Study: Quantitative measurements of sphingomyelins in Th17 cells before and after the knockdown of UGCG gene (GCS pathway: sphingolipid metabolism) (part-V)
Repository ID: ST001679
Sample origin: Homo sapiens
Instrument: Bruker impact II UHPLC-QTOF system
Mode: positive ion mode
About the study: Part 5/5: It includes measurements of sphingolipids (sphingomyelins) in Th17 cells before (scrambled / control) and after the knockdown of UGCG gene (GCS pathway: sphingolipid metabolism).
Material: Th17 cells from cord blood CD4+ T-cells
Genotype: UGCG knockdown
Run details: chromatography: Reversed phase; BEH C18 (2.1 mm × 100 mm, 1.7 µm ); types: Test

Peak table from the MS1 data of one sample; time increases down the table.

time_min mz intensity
8.53 554.584 1.3e3
8.53 262.103 8.8e2
8.53 537.557 2.3e3
8.53 239.887 2.1e3
8.54 325.318 8.0e2
8.54 238.084 7.4e2
8.54 739.525 7.3e2
8.55 231.889 3.6e3
8.55 551.499 1.5e3
8.55 864.788 9.6e2
8.56 496.228 1.6e3
8.56 882.655 1.2e3
8.56 888.794 1.1e3
8.56 523.469 9.5e2
8.57 540.443 1.8e3
8.57 954.829 9.9e2
8.57 744.449 7.6e2
8.58 241.885 1.8e3
8.58 910.727 9.2e2
8.58 711.507 8.4e2
8.59 256.904 1.6e3
8.59 291.055 9.5e2
8.59 975.759 8.4e2
8.59 308.050 7.8e2
8.60 883.709 4.1e3
8.60 909.725 1.4e3
8.60 672.522 9.2e2
8.61 867.735 1.2e3
8.61 569.496 9.3e2
8.61 661.528 9.1e2
8.61 245.901 7.8e2
8.61 811.712 7.8e2
8.62 862.780 3.4e3
8.62 383.108 8.1e2
8.62 829.669 7.6e2
8.62 268.957 7.4e2
8.62 896.401 7.3e2
8.62 720.585 7.3e2
8.63 551.572 9.0e2
8.63 869.799 8.5e2
